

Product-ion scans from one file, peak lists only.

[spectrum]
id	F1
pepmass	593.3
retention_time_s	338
#,Peak m/z,RelativeIntensity
1,96.7,489
2,116.5,485
3,172.8,462
4,188.9,502
5,220.0,999
6,269.2,470
7,276.3,470
8,318.4,494
9,341.0,512
10,405.9,513

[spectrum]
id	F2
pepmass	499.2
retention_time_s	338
#,Peak m/z,RelativeIntensity
1,81.1,398
2,91.1,429
3,93.1,331
4,105.1,999
5,119.1,717
6,142.1,273
7,145.1,354
8,155.1,321
9,169.1,360
10,181.1,241

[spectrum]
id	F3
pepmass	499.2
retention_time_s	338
#,Peak m/z,RelativeIntensity
1,141.0,240
2,159.1,51
3,215.2,229
4,215.3,74
5,248.2,146
6,249.2,162
7,304.3,54
8,321.2,999
9,381.2,346
10,439.2,86

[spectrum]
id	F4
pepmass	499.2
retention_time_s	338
#,Peak m/z,RelativeIntensity
1,81.1,518
2,95.1,999
3,119.1,597
4,145.1,518
5,157.1,580
6,173.1,579
7,183.1,520
8,185.1,572
9,220.0,608
10,321.2,688

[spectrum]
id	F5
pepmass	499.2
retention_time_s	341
#,Peak m/z,RelativeIntensity
1,52.2,125
2,66.7,145
3,109.0,135
4,110.6,177
5,115.7,135
6,215.2,999
7,240.4,140
8,321.2,321
9,381.2,241
10,391.0,137

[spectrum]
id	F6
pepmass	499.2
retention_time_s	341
#,Peak m/z,RelativeIntensity
1,62.3,572
2,78.3,622
3,83.7,582
4,90.2,584
5,113.1,722
6,159.3,740
7,163.9,625
8,190.0,729
9,220.0,662
10,220.0,999

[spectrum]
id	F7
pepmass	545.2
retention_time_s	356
#,Peak m/z,RelativeIntensity
1,159.0,168
2,174.0,999
3,175.0,171
4,186.1,91
5,199.1,141
6,220.0,123
7,267.2,85
8,351.1,126
9,462.1,85
10,465.0,85

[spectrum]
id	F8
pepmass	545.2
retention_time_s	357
#,Peak m/z,RelativeIntensity
1,52.0,524
2,55.2,579
3,60.7,512
4,60.9,547
5,145.1,992
6,155.0,531
7,159.4,583
8,220.0,999
9,227.9,553
10,237.3,552

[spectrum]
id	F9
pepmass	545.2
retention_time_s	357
#,Peak m/z,RelativeIntensity
1,159.0,61
2,174.0,621
3,215.0,336
4,215.1,54
5,243.1,161
6,304.2,48
7,351.1,189
8,365.1,50
9,366.1,909
10,545.2,999

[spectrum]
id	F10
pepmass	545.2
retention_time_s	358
#,Peak m/z,RelativeIntensity
1,65.2,112
2,79.8,116
3,85.7,114
4,104.7,134
5,166.6,129
6,174.0,999
7,235.8,149
8,366.1,231
9,367.5,130

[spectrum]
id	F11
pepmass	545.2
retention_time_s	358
#,Peak m/z,RelativeIntensity
1,159.0,85
2,174.0,599
3,215.0,595
4,215.1,87
5,304.3,73
6,320.6,78
7,351.1,231
8,366.1,900
9,506.8,76
10,545.2,999

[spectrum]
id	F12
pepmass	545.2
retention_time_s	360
#,Peak m/z,RelativeIntensity
1,64.9,121
2,71.0,121
3,100.8,112
4,158.2,116
5,174.0,761
6,215.0,981
7,215.0,161
8,304.3,169
9,366.1,999
10,545.2,986

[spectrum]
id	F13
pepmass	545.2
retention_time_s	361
#,Peak m/z,RelativeIntensity
1,55.7,682
2,71.4,627
3,84.2,748
4,110.9,744
5,117.6,823
6,126.9,653
7,220.0,999
8,235.1,845

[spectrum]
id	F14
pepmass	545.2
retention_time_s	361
#,Peak m/z,RelativeIntensity
1,80.7,488
2,82.4,480
3,129.9,683
4,166.9,549
5,187.1,541
6,220.0,999
7,231.1,580
8,295.3,568
9,407.0,545

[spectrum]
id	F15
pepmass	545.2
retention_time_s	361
#,Peak m/z,RelativeIntensity
1,69.0,231
2,78.0,196
3,95.6,221
4,174.0,348
5,183.7,238
6,215.0,999
7,215.0,961
8,351.9,229
9,366.1,975
10,545.2,445

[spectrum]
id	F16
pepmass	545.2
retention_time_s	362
#,Peak m/z,RelativeIntensity
1,65.4,533
2,75.9,635
3,86.4,617
4,92.1,589
5,102.3,577
6,147.5,617
7,220.0,999
8,220.9,708
9,350.9,588
10,484.6,649

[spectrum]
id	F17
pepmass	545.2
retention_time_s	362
#,Peak m/z,RelativeIntensity
1,59.5,127
2,71.8,143
3,84.1,133
4,174.0,229
5,215.0,999
6,262.5,132
7,301.7,137
8,304.2,160
9,366.1,268
10,545.2,274

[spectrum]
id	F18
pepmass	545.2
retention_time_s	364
#,Peak m/z,RelativeIntensity
1,75.6,118
2,106.4,122
3,174.0,195
4,193.6,127
5,215.0,999
6,262.5,120
7,304.3,201
8,366.1,129
9,445.5,122
10,545.2,247

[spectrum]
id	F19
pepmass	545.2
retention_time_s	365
#,Peak m/z,RelativeIntensity
1,58.6,795
2,61.9,829
3,66.6,817
4,76.4,856
5,123.7,825
6,125.9,881
7,168.5,891
8,231.5,899
9,270.0,910
10,347.0,999

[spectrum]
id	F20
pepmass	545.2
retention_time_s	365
#,Peak m/z,RelativeIntensity
1,68.2,128
2,71.5,123
3,77.6,122
4,105.3,124
5,105.5,121
6,129.6,120
7,139.4,122
8,215.0,999
9,304.3,196
10,545.2,179
